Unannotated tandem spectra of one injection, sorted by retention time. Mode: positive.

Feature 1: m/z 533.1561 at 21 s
182.0336 ... 26; 191.0395 ... 38; 200.0450 ... 22; 202.0403 ... 4; 251.0609 ... 4; 261.0284 ... 7; 263.0589 ... 25; 272.0645 ... 51; 279.0378 ... 10; 281.0699 ... 19;
293.0658 ... 3; 321.0477 ... 12; 323.0792 ... 4; 344.0840 ... 10; 353.0912 ... 39; 354.0924 ... 3; 362.0964 ... 100; 363.0542 ... 5; 363.0977 ... 6; 381.0686 ... 5

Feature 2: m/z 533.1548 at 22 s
170.0325 ... 3; 182.0336 ... 24; 191.0390 ... 35; 200.0437 ... 26; 242.0549 ... 5; 251.0573 ... 3; 261.0273 ... 11; 263.0593 ... 22; 272.0649 ... 37; 279.0398 ... 11;
281.0698 ... 26; 321.0499 ... 25; 332.0895 ... 4; 344.0859 ... 14; 353.0916 ... 43; 354.0932 ... 5; 362.0959 ... 100; 363.0590 ... 4; 363.0973 ... 8; 381.0659 ... 4

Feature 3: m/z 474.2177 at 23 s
86.0624 ... 3; 86.0968 ... 37; 87.1027 ... 5; 91.0406 ... 3; 127.0369 ... 6; 132.1009 ... 100; 133.0602 ... 4; 133.1017 ... 4; 134.0462 ... 6; 145.0500 ... 11;
163.0589 ... 9

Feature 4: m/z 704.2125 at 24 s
145.0495 ... 4; 163.0593 ... 11; 325.1130 ... 5; 353.0910 ... 4; 362.0967 ... 29; 365.1050 ... 100; 366.1089 ... 6

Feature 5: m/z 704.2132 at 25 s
145.0490 ... 4; 163.0597 ... 13; 272.0647 ... 3; 325.1127 ... 5; 353.0915 ... 5; 362.0966 ... 32; 365.1053 ... 100; 366.1086 ... 6

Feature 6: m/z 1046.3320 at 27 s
163.0595 ... 3; 325.1115 ... 5; 343.1230 ... 4; 362.0963 ... 100; 363.0985 ... 12; 365.1047 ... 18; 533.1541 ... 46; 533.6578 ... 22; 534.1566 ... 6

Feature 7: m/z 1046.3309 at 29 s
163.0588 ... 6; 325.1151 ... 7; 362.0967 ... 100; 363.0988 ... 8; 365.1071 ... 14; 533.1536 ... 40; 533.6534 ... 16; 534.1580 ... 7

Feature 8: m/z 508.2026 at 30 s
103.0560 ... 5; 120.0804 ... 100; 121.0833 ... 12; 131.0485 ... 4; 145.0474 ... 3; 149.0603 ... 4; 166.0857 ... 63; 167.0909 ... 4; 365.1054 ... 4

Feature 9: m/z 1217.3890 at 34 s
138.0443 ... 4; 163.0612 ... 11; 168.0708 ... 4; 204.0867 ... 13; 220.1205 ... 4; 325.1139 ... 9; 343.1249 ... 15; 360.1501 ... 8; 362.0972 ... 86; 363.0952 ... 9;
365.1053 ... 20; 366.1369 ... 17; 375.9400 ... 4; 533.1552 ... 100; 533.6596 ... 22; 534.1552 ... 19; 604.1510 ... 4; 704.2148 ... 16; 704.7058 ... 3; 704.7352 ... 6;
876.3008 ... 8; 877.3033 ... 5

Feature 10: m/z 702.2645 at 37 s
91.0393 ... 4; 127.0383 ... 3; 145.0488 ... 6; 163.0607 ... 28; 261.0256 ... 3; 272.0613 ... 7; 281.0713 ... 8; 325.1102 ... 9; 343.1240 ... 5; 353.0901 ... 18;
362.0972 ... 100; 365.1064 ... 15

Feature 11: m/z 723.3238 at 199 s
102.0549 ... 100; 129.1035 ... 53; 157.1096 ... 43; 170.0464 ... 47; 183.1487 ... 88; 184.1530 ... 44; 211.1453 ... 79; 217.0792 ... 56; 231.0975 ... 58; 310.1763 ... 90;
339.7487 ... 62; 382.2534 ... 48; 477.2214 ... 44; 540.2747 ... 43; 541.2663 ... 47; 575.9209 ... 75; 576.5915 ... 76; 577.2586 ... 47; 629.3210 ... 80; 685.0051 ... 46;
716.3555 ... 91; 721.7383 ... 50

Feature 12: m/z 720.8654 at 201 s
102.0573 ... 54; 112.0893 ... 35; 115.0880 ... 22; 136.0821 ... 28; 183.1488 ... 100; 195.0719 ... 28; 211.1429 ... 49; 255.1073 ... 30; 272.1340 ... 23; 367.2411 ... 30;
382.2566 ... 53; 383.2615 ... 21; 421.2098 ... 31; 477.2275 ... 37; 549.9993 ... 31; 576.2576 ... 55; 576.5920 ... 22; 643.7058 ... 23; 692.7235 ... 30; 693.0590 ... 28;
694.2879 ... 24; 715.7344 ... 28

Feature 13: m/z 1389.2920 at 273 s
183.1504 ... 56; 184.1527 ... 12; 185.1659 ... 37; 198.1278 ... 14; 211.1419 ... 47; 212.1401 ... 12; 213.1595 ... 53; 226.1187 ... 22; 252.1098 ... 19; 310.2132 ... 100;
311.2167 ... 14; 354.1782 ... 31; 395.3015 ... 26; 423.2922 ... 40; 453.2492 ... 42; 552.3090 ... 43; 763.4136 ... 25; 1284.2190 ... 11; 1336.5035 ... 19; 1336.7543 ... 17;
1337.2468 ... 14; 1389.2872 ... 34

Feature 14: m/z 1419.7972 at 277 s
183.1481 ... 100; 185.1644 ... 27; 211.1436 ... 51; 213.1581 ... 55; 226.1188 ... 22; 310.2123 ... 95; 311.2115 ... 24; 354.1777 ... 51; 395.2991 ... 18; 423.2968 ... 26;
424.2990 ... 28; 453.2484 ... 37; 454.2486 ... 19; 552.3146 ... 30; 862.4781 ... 20; 1309.2346 ... 21; 1361.7648 ... 19; 1414.8018 ... 46; 1415.0521 ... 46; 1415.5632 ... 27;
1415.8164 ... 18; 1419.7971 ... 46

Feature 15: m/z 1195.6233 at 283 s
169.0983 ... 29; 183.1484 ... 50; 211.1443 ... 57; 226.1185 ... 100; 233.1270 ... 31; 268.1656 ... 68; 318.1435 ... 34; 324.2274 ... 23; 340.1666 ... 37; 367.2343 ... 47;
410.2380 ... 53; 437.2167 ... 25; 453.2423 ... 36; 465.2097 ... 33; 473.2399 ... 46; 480.3197 ... 24; 566.3281 ... 42; 578.2969 ... 34; 1037.5433 ... 24; 1135.6108 ... 54;
1136.1050 ... 66; 1136.6102 ... 25

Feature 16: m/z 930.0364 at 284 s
136.0753 ... 33; 169.0977 ... 19; 183.1476 ... 44; 197.1275 ... 19; 198.1237 ... 34; 211.1452 ... 32; 217.1312 ... 30; 226.1182 ... 100; 227.1079 ... 26; 245.1267 ... 22;
261.1235 ... 25; 268.1640 ... 25; 318.1463 ... 21; 340.1821 ... 40; 344.2011 ... 19; 410.2387 ... 30; 453.2328 ... 21; 473.2369 ... 30; 480.3146 ... 23; 566.3293 ... 29;
578.2966 ... 19; 925.4729 ... 18

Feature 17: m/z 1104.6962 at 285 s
169.0971 ... 24; 183.1479 ... 43; 211.1436 ... 58; 217.1361 ... 22; 226.1166 ... 100; 245.1261 ... 21; 268.1656 ... 36; 318.1437 ... 20; 340.1633 ... 31; 367.2367 ... 22;
410.2409 ... 48; 453.2419 ... 28; 465.2149 ... 21; 473.2386 ... 37; 480.3138 ... 27; 566.3297 ... 27; 578.2980 ... 25; 974.0073 ... 24; 974.5058 ... 20; 1071.5636 ... 34;
1072.0636 ... 36; 1072.5671 ... 21

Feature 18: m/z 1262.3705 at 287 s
169.0969 ... 71; 183.1490 ... 57; 211.1431 ... 68; 226.1175 ... 100; 233.1288 ... 41; 245.1273 ... 69; 268.1647 ... 72; 318.1449 ... 72; 340.1637 ... 48; 367.2320 ... 87;
410.2383 ... 90; 437.2193 ... 46; 453.2479 ... 40; 465.2121 ... 59; 473.2367 ... 56; 566.3268 ... 80; 578.3007 ... 47; 973.5013 ... 52; 973.9942 ... 50; 1071.5579 ... 90;
1072.0620 ... 78; 1072.5482 ... 54

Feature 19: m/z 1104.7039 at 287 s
136.0761 ... 61; 169.0973 ... 23; 183.1499 ... 37; 211.1445 ... 50; 226.1183 ... 100; 233.1279 ... 24; 245.1281 ... 50; 268.1686 ... 47; 318.1413 ... 32; 324.2261 ... 28;
340.1555 ... 25; 340.1791 ... 24; 344.2013 ... 25; 410.2404 ... 29; 453.2412 ... 24; 473.2370 ... 27; 474.2480 ... 25; 889.5558 ... 24; 994.7574 ... 23; 1071.5547 ... 36;
1072.0596 ... 30; 1072.5577 ... 46

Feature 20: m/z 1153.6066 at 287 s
169.0974 ... 24; 183.1483 ... 56; 211.1423 ... 29; 217.1304 ... 40; 226.1184 ... 100; 244.1656 ... 27; 268.1631 ... 47; 318.1422 ... 30; 340.1608 ... 54; 344.1948 ... 36;
367.2341 ... 36; 410.2416 ... 47; 436.2561 ... 27; 437.2156 ... 32; 473.2346 ... 34; 480.3142 ... 27; 566.3311 ... 43; 584.3036 ... 58; 584.8054 ... 30; 776.4515 ... 29;
889.5391 ... 28; 942.4968 ... 33

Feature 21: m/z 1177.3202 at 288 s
169.0973 ... 32; 183.1476 ... 45; 211.1435 ... 57; 226.1186 ... 100; 245.1268 ... 32; 261.1227 ... 27; 268.1682 ... 38; 282.1822 ... 33; 318.1452 ... 37; 340.1592 ... 31;
367.2361 ... 43; 410.2383 ... 71; 437.2153 ... 31; 453.2430 ... 40; 465.2083 ... 29; 473.2380 ... 36; 566.3285 ... 40; 578.2984 ... 48; 973.5071 ... 28; 1071.5624 ... 64;
1072.0658 ... 69; 1072.5558 ... 62

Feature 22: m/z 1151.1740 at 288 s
169.0967 ... 27; 183.1486 ... 45; 211.1443 ... 55; 217.1344 ... 22; 226.1193 ... 100; 244.1644 ... 23; 245.1285 ... 37; 268.1639 ... 30; 318.1453 ... 33; 340.1636 ... 42;
367.2330 ... 26; 410.2408 ... 52; 437.2185 ... 27; 453.2453 ... 26; 473.2392 ... 37; 566.3271 ... 29; 578.2981 ... 25; 584.3063 ... 42; 584.8072 ... 40; 776.4667 ... 22;
889.5500 ... 30; 942.4957 ... 21

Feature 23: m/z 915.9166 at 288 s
136.0744 ... 34; 141.1018 ... 16; 169.0986 ... 35; 169.1319 ... 17; 183.1474 ... 36; 198.1251 ... 31; 211.1434 ... 35; 217.1305 ... 16; 226.1175 ... 100; 227.1022 ... 22;
233.1292 ... 23; 245.1272 ... 38; 268.1679 ... 27; 282.1801 ... 21; 340.1620 ... 34; 367.2356 ... 19; 410.2385 ... 29; 465.2077 ... 18; 473.2377 ... 35; 480.3096 ... 17;
889.5461 ... 26; 890.0649 ... 24

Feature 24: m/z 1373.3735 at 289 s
169.0974 ... 26; 183.1488 ... 25; 198.1244 ... 21; 211.1441 ... 38; 226.1174 ... 63; 261.1219 ... 20; 268.1631 ... 21; 310.2119 ... 19; 340.1639 ... 26; 367.2306 ... 44;
410.2434 ... 51; 465.2136 ... 20; 473.2397 ... 22; 480.3218 ... 18; 566.3300 ... 22; 578.3005 ... 20; 973.4993 ... 20; 974.0023 ... 20; 1071.5627 ... 100; 1072.0635 ... 70;
1072.5518 ... 23; 1284.9548 ... 18

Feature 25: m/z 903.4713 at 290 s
120.0802 ... 17; 129.1037 ... 19; 136.0752 ... 19; 169.0974 ... 22; 183.1470 ... 35; 198.1242 ... 20; 211.1439 ... 38; 217.1360 ... 31; 226.1179 ... 100; 226.1521 ... 18;
233.1293 ... 17; 244.1638 ... 18; 245.1260 ... 17; 261.1236 ... 20; 268.1641 ... 24; 315.2012 ... 29; 340.1631 ... 29; 340.1881 ... 22; 453.2466 ... 29; 473.2393 ... 22;
600.2692 ... 17; 619.8239 ... 18

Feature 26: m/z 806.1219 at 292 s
120.0786 ... 22; 136.0749 ... 36; 169.0962 ... 23; 183.1481 ... 58; 197.1255 ... 21; 199.1078 ... 18; 211.1443 ... 53; 217.1334 ... 32; 226.1189 ... 100; 227.1082 ... 31;
244.1658 ... 41; 245.1275 ... 22; 268.1696 ... 31; 318.1456 ... 20; 340.1755 ... 44; 344.2010 ... 29; 410.2392 ... 23; 465.2083 ... 19; 473.2376 ... 20; 480.3154 ... 22;
578.3041 ... 22; 677.4004 ... 18

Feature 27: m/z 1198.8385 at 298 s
183.1482 ... 42; 198.1226 ... 16; 211.1445 ... 34; 226.1173 ... 100; 227.1187 ... 16; 309.1561 ... 15; 323.1711 ... 27; 327.1649 ... 17; 408.2602 ... 16; 436.2525 ... 47;
440.2498 ... 18; 469.2749 ... 17; 470.2417 ... 16; 511.2855 ... 38; 598.3057 ... 20; 624.3714 ... 25; 640.8796 ... 15; 687.3820 ... 84; 687.8799 ... 65; 688.3827 ... 35;
946.5341 ... 17; 1059.6212 ... 26

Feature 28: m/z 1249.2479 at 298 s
115.0856 ... 22; 183.1483 ... 81; 198.1249 ... 35; 200.1377 ... 20; 211.1422 ... 69; 226.1188 ... 100; 226.1535 ... 27; 260.1085 ... 24; 309.1542 ... 20; 323.1709 ... 40;
408.2626 ... 23; 436.2513 ... 69; 437.2542 ... 25; 470.2447 ... 26; 511.2914 ... 25; 598.2999 ... 23; 624.3719 ... 35; 697.3796 ... 26; 862.4800 ... 20; 946.5324 ... 24;
1059.6135 ... 23; 1143.6499 ... 29

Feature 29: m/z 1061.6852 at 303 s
136.0764 ... 13; 169.1319 ... 20; 183.1480 ... 55; 197.1271 ... 13; 198.1237 ... 23; 211.1424 ... 44; 217.1337 ... 14; 226.1191 ... 100; 226.1505 ... 18; 227.1177 ... 21;
245.1290 ... 16; 318.1434 ... 13; 323.1690 ... 13; 324.2249 ... 13; 327.1666 ... 14; 340.1621 ... 15; 354.1769 ... 16; 436.2538 ... 24; 453.2462 ... 16; 566.3329 ... 14;
578.3005 ... 16; 697.3605 ... 14

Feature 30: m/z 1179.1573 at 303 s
183.1475 ... 30; 198.1229 ... 15; 211.1454 ... 25; 226.1178 ... 100; 227.1197 ... 9; 257.1234 ... 8; 309.1559 ... 8; 323.1717 ... 20; 327.1661 ... 16; 341.1816 ... 59;
342.1816 ... 14; 436.2556 ... 27; 437.2588 ... 9; 440.2490 ... 11; 470.2413 ... 10; 511.2888 ... 13; 533.3054 ... 10; 598.2996 ... 13; 624.3723 ... 13; 887.4766 ... 14;
905.4938 ... 13; 1059.6211 ... 11

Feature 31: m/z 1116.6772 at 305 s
110.0715 ... 16; 120.0833 ... 13; 183.1490 ... 27; 197.1281 ... 13; 198.1249 ... 26; 211.1436 ... 56; 226.1168 ... 100; 245.1284 ... 20; 268.1687 ... 19; 324.2249 ... 16;
327.1646 ... 22; 340.1610 ... 20; 354.1753 ... 25; 367.2364 ... 14; 410.2397 ... 19; 436.2535 ... 18; 453.2512 ... 16; 473.2415 ... 14; 598.2998 ... 28; 624.3666 ... 20;
776.4570 ... 16; 889.5378 ... 19

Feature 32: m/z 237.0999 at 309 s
95.0890 ... 4; 98.9732 ... 4; 121.1016 ... 3; 136.1082 ... 3; 146.9991 ... 4; 148.0806 ... 3; 166.0897 ... 3; 183.0665 ... 8; 184.0710 ... 3; 187.0650 ... 3;
188.9626 ... 3; 201.0769 ... 7; 210.0759 ... 4; 219.0849 ... 30; 219.2191 ... 4; 220.0963 ... 6; 220.9040 ... 3; 226.9432 ... 3; 237.1002 ... 100

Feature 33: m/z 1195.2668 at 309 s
183.1477 ... 65; 211.1427 ... 45; 226.1172 ... 100; 268.1294 ... 76; 286.1394 ... 56; 323.1708 ... 46; 327.1634 ... 33; 371.2275 ... 23; 381.2138 ... 69; 399.2222 ... 61;
436.2538 ... 65; 470.2447 ... 34; 507.2226 ... 22; 511.2871 ... 29; 572.3303 ... 23; 598.3040 ... 31; 624.3724 ... 30; 697.3664 ... 28; 1059.6233 ... 34; 1060.6038 ... 29;
1143.6501 ... 34; 1144.6554 ... 24

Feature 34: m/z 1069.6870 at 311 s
183.1502 ... 61; 198.1241 ... 31; 211.1442 ... 64; 226.1185 ... 100; 227.1195 ... 26; 309.1536 ... 31; 323.1698 ... 45; 327.1661 ... 28; 354.1771 ... 28; 436.2569 ... 49;
453.2425 ... 20; 470.2432 ... 22; 511.2901 ... 25; 598.3042 ... 44; 624.3688 ... 22; 626.3813 ... 22; 631.3812 ... 20; 640.3723 ... 31; 697.3624 ... 23; 862.4731 ... 33;
946.5400 ... 19; 1059.6235 ... 19

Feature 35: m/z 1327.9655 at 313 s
183.1487 ... 45; 198.1239 ... 23; 211.1437 ... 39; 226.1199 ... 100; 268.1264 ... 64; 286.1418 ... 30; 309.1582 ... 19; 323.1708 ... 44; 327.1654 ... 30; 339.2048 ... 19;
371.2265 ... 28; 381.2146 ... 53; 399.2243 ... 35; 400.2258 ... 20; 436.2571 ... 70; 448.2308 ... 18; 511.2930 ... 38; 572.3335 ... 18; 598.3039 ... 39; 624.3698 ... 28;
1059.6166 ... 23; 1060.6093 ... 27

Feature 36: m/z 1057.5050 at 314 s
110.0712 ... 12; 136.0737 ... 15; 183.1494 ... 20; 198.1232 ... 21; 211.1446 ... 43; 217.1337 ... 12; 226.1182 ... 100; 226.1550 ... 25; 245.1289 ... 19; 257.1252 ... 12;
268.1683 ... 14; 309.1558 ... 12; 323.1741 ... 18; 324.2273 ... 16; 325.1842 ... 11; 340.1743 ... 12; 354.1784 ... 16; 367.2299 ... 11; 436.2534 ... 39; 448.2332 ... 14;
470.2402 ... 11; 624.3654 ... 14

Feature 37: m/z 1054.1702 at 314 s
183.1477 ... 58; 197.1293 ... 31; 198.1242 ... 27; 203.1228 ... 35; 205.1157 ... 30; 211.1420 ... 56; 226.1177 ... 100; 231.1162 ... 22; 243.1434 ... 18; 282.1812 ... 20;
323.1699 ... 25; 327.1660 ... 31; 339.2011 ... 29; 404.7686 ... 19; 436.2549 ... 52; 453.2521 ... 21; 507.2195 ... 21; 511.2862 ... 18; 598.3015 ... 27; 624.3753 ... 31;
697.3680 ... 19; 890.0218 ... 20

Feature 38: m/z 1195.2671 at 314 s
183.1479 ... 46; 211.1425 ... 54; 226.1174 ... 100; 268.1285 ... 71; 286.1418 ... 56; 323.1719 ... 27; 354.1764 ... 22; 371.2308 ... 27; 381.2126 ... 60; 399.2221 ... 67;
408.2611 ... 20; 436.2547 ... 52; 440.2464 ... 21; 453.2442 ... 25; 470.2446 ... 23; 507.2233 ... 27; 511.2872 ... 25; 598.3033 ... 23; 624.3682 ... 24; 862.4753 ... 26;
1059.6212 ... 30; 1143.6484 ... 29

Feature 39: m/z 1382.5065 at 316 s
211.1433 ... 73; 226.1190 ... 70; 244.1668 ... 66; 268.1655 ... 53; 282.1801 ... 42; 340.1593 ... 45; 344.1964 ... 36; 367.2361 ... 71; 410.2394 ... 65; 453.2468 ... 64;
460.2242 ... 56; 465.2176 ... 39; 473.2392 ... 44; 566.3356 ... 84; 578.2969 ... 95; 682.3683 ... 62; 961.4839 ... 42; 1167.6040 ... 48; 1284.7035 ... 47; 1285.6962 ... 64;
1363.7242 ... 100; 1364.7349 ... 77

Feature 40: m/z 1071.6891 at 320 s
115.0856 ... 13; 183.1478 ... 38; 198.1241 ... 24; 211.1431 ... 37; 217.1329 ... 13; 226.1183 ... 100; 226.1535 ... 14; 227.1163 ... 14; 228.1347 ... 13; 245.1292 ... 13;
282.1796 ... 13; 323.1713 ... 23; 327.1658 ... 17; 354.1766 ... 20; 436.2532 ... 27; 453.2442 ... 18; 470.2406 ... 14; 511.2847 ... 17; 598.3080 ... 14; 624.3660 ... 18;
640.3787 ... 13; 697.3657 ... 16

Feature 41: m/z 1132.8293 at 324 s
169.1321 ... 20; 183.1466 ... 26; 197.1289 ... 28; 198.1210 ... 24; 211.1443 ... 27; 226.1192 ... 100; 228.1351 ... 16; 245.1303 ... 27; 268.1632 ... 29; 277.1563 ... 18;
282.1775 ... 16; 323.1734 ... 16; 354.1798 ... 19; 436.2570 ... 45; 437.2672 ... 17; 460.2232 ... 23; 480.3159 ... 31; 549.3313 ... 18; 572.3141 ... 19; 598.3046 ... 20;
624.3732 ... 17; 946.5530 ... 16

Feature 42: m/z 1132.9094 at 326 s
136.0752 ... 13; 169.1315 ... 18; 183.1498 ... 42; 211.1420 ... 23; 226.1184 ... 100; 226.1549 ... 23; 245.1266 ... 13; 249.1633 ... 19; 268.1656 ... 17; 309.1548 ... 19;
318.1374 ... 12; 323.1699 ... 21; 339.1998 ... 19; 340.1588 ... 17; 410.2433 ... 27; 411.2354 ... 14; 436.2518 ... 33; 453.2445 ... 18; 511.2875 ... 14; 566.3236 ... 15;
624.3623 ... 23; 683.3791 ... 14

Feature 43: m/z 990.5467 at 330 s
115.0838 ... 20; 183.1486 ... 58; 198.1245 ... 21; 211.1420 ... 42; 226.1183 ... 100; 226.1537 ... 23; 228.1358 ... 16; 323.1694 ... 33; 327.1638 ... 25; 339.2050 ... 17;
354.1752 ... 25; 388.1624 ... 20; 411.2474 ... 16; 436.2570 ... 29; 437.2550 ... 16; 448.2381 ... 17; 453.2538 ... 19; 507.2207 ... 17; 511.2812 ... 28; 624.3745 ... 20;
640.3787 ... 27; 640.8743 ... 17

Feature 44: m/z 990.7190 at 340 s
115.0871 ... 15; 120.0796 ... 15; 169.1350 ... 17; 183.1476 ... 66; 211.1417 ... 55; 226.1176 ... 100; 227.1183 ... 17; 268.1634 ... 16; 323.1734 ... 21; 354.1794 ... 17;
426.2336 ... 14; 436.2574 ... 20; 448.2312 ... 17; 453.2456 ... 18; 487.2666 ... 17; 511.2889 ... 18; 512.2864 ... 16; 598.3096 ... 15; 624.3743 ... 15; 697.3549 ... 17;
753.4313 ... 16; 770.4808 ... 16

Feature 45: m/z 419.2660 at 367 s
211.1012 ... 16; 229.1102 ... 19; 247.1214 ... 56; 248.1244 ... 7; 265.1323 ... 100; 266.1363 ... 8; 283.1441 ... 8; 419.2629 ... 4

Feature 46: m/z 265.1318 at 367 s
72.9597 ... 3; 100.9930 ... 2; 135.0627 ... 4; 163.0785 ... 2; 211.0991 ... 17; 229.1120 ... 28; 230.1174 ... 7; 231.0845 ... 2; 247.1224 ... 67; 248.1267 ... 13;
265.1312 ... 100

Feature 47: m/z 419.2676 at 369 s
126.0510 ... 3; 211.1023 ... 14; 229.1133 ... 21; 247.1232 ... 53; 248.1256 ... 9; 265.1325 ... 100; 266.1326 ... 17; 267.1364 ... 5; 283.1383 ... 12; 339.2177 ... 3;
401.2549 ... 3

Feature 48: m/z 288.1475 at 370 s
95.0134 ... 6; 98.9759 ... 7; 115.0086 ... 6; 119.0409 ... 7; 124.9342 ... 6; 161.1056 ... 5; 169.1199 ... 5; 169.9039 ... 6; 171.0010 ... 7; 175.1560 ... 7;
211.0997 ... 26; 212.1050 ... 9; 215.0618 ... 8; 229.1108 ... 24; 231.1207 ... 5; 247.1222 ... 47; 248.1210 ... 8; 249.1195 ... 6; 261.0755 ... 6; 265.1313 ... 100;
266.1454 ... 9; 283.1425 ... 14

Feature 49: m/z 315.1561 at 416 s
127.9986 ... 4; 132.9710 ... 4; 148.9926 ... 4; 149.0586 ... 7; 161.1312 ... 4; 189.0007 ... 3; 203.0412 ... 3; 233.1034 ... 3; 239.1313 ... 6; 253.0869 ... 3;
257.1419 ... 33; 273.1089 ... 3; 275.1524 ... 100; 276.1616 ... 13; 279.1393 ... 4; 291.1225 ... 4; 293.1604 ... 32; 294.1640 ... 3; 299.1685 ... 3; 309.1349 ... 5;
311.1849 ... 9; 313.1758 ... 4

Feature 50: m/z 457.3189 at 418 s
239.1329 ... 16; 257.1409 ... 27; 258.1457 ... 4; 275.1525 ... 100; 276.1569 ... 19; 277.1824 ... 6; 293.1636 ... 43; 294.1678 ... 5; 311.1729 ... 7

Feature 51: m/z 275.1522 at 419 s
84.9591 ... 2; 133.0616 ... 3; 137.0280 ... 2; 147.0320 ... 2; 152.0340 ... 2; 159.0404 ... 2; 163.0246 ... 2; 163.1135 ... 3; 188.0309 ... 2; 194.0878 ... 2;
195.0655 ... 2; 212.2406 ... 2; 219.1727 ... 2; 235.0269 ... 2; 239.1321 ... 32; 239.2310 ... 3; 240.1391 ... 4; 241.1661 ... 3; 247.1507 ... 2; 257.1412 ... 27;
258.1481 ... 8; 275.1533 ... 100

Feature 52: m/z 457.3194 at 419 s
239.1323 ... 15; 257.1410 ... 27; 258.1477 ... 4; 275.1523 ... 100; 276.1538 ... 8; 277.1516 ... 4; 277.1862 ... 5; 293.1621 ... 38; 294.1669 ... 3; 311.1772 ... 4

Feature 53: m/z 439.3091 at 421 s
139.9866 ... 6; 151.0043 ... 6; 185.0110 ... 5; 207.0917 ... 5; 207.9866 ... 5; 217.1033 ... 8; 219.0161 ... 6; 233.0764 ... 5; 239.1354 ... 7; 253.0816 ... 7;
257.1391 ... 30; 271.1125 ... 5; 275.1516 ... 100; 276.1534 ... 19; 278.1269 ... 5; 293.1604 ... 22; 309.1309 ... 7; 338.9380 ... 5; 369.0923 ... 5; 374.0629 ... 5;
379.0744 ... 5; 386.0709 ... 8

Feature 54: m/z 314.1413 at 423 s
84.9597 ... 5; 86.9548 ... 5; 105.0315 ... 8; 109.1044 ... 4; 120.0852 ... 5; 131.9485 ... 5; 131.9728 ... 7; 137.0312 ... 5; 149.0167 ... 4; 149.0586 ... 9;
158.9275 ... 4; 175.8595 ... 4; 177.0212 ... 5; 215.0640 ... 4; 239.0625 ... 4; 239.1286 ... 10; 257.1449 ... 23; 275.0917 ... 5; 275.1516 ... 100; 276.1523 ... 6;
283.1055 ... 5; 293.1649 ... 27

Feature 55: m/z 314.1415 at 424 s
104.0616 ... 5; 137.0560 ... 4; 137.1758 ... 4; 142.0295 ... 4; 153.1248 ... 7; 157.0158 ... 6; 168.0823 ... 6; 177.0611 ... 6; 217.0034 ... 4; 239.1308 ... 16;
253.0739 ... 4; 255.0992 ... 4; 257.1435 ... 33; 258.1450 ... 5; 265.1623 ... 4; 271.0986 ... 8; 275.1526 ... 100; 276.1574 ... 6; 279.1671 ... 5; 293.1655 ... 27;
311.1365 ... 4; 311.1736 ... 6

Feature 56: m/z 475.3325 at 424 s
172.9829 ... 4; 173.8665 ... 5; 191.0231 ... 4; 239.1340 ... 21; 257.1424 ... 23; 257.2710 ... 4; 271.1220 ... 5; 275.1534 ... 100; 276.1614 ... 9; 293.1625 ... 32;
308.1060 ... 3; 311.1742 ... 10; 349.1801 ... 4; 356.9979 ... 5; 415.1286 ... 4; 419.2423 ... 4; 444.2603 ... 5; 449.2266 ... 4; 457.7410 ... 4; 473.3558 ... 8

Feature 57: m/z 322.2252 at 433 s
109.1067 ... 7; 130.9993 ... 23; 144.9959 ... 5; 149.0097 ... 29; 151.0143 ... 5; 152.0203 ... 5; 153.0047 ... 7; 154.0060 ... 6; 167.0221 ... 28; 185.0311 ... 7;
217.0455 ... 6; 223.0501 ... 18; 267.1597 ... 30; 268.1630 ... 11; 284.0891 ... 5; 285.1714 ... 49; 286.1739 ... 13; 287.1696 ... 5; 294.1550 ... 6; 299.1264 ... 7;
303.1836 ... 100; 304.1877 ... 13

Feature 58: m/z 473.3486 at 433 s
95.0853 ... 12; 112.0267 ... 16; 113.0314 ... 9; 130.9991 ... 29; 149.0122 ... 23; 167.0217 ... 74; 217.1269 ... 81; 223.0475 ... 75; 224.0512 ... 8; 267.1596 ... 15;
268.1683 ... 10; 285.1720 ... 37; 285.2430 ... 10; 303.1841 ... 100; 304.1875 ... 14; 321.1962 ... 21; 322.2249 ... 61; 322.7250 ... 20; 341.1958 ... 13; 359.2087 ... 64;
360.2162 ... 13; 377.2227 ... 67

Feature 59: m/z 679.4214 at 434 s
184.0731 ... 14; 267.1675 ... 15; 285.1764 ... 25; 286.1755 ... 15; 303.1815 ... 100; 304.1883 ... 16; 321.1980 ... 23; 325.2341 ... 7; 341.1991 ... 41; 342.2023 ... 10;
359.2101 ... 51; 360.2160 ... 14; 375.2509 ... 71; 376.2543 ... 22; 377.1760 ... 10; 377.2211 ... 14; 377.2609 ... 7; 397.1841 ... 7; 552.3989 ... 7; 569.4089 ... 21;
570.4155 ... 8; 622.0287 ... 7

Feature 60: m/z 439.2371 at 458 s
177.1119 ... 3; 185.1322 ... 3; 191.1130 ... 4; 270.8679 ... 3; 319.1949 ... 35; 320.2005 ... 8; 337.2049 ... 100; 338.2082 ... 15; 339.2107 ... 4; 355.2171 ... 38;
356.2162 ... 3; 380.2093 ... 4

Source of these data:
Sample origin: Homo sapiens
Acquired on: maXis
Clinical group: healthy
Extract: methanol-water (4:1)
Material: breast milk
Method: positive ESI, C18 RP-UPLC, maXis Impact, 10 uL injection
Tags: breast milk, GNPS, SEED CMI
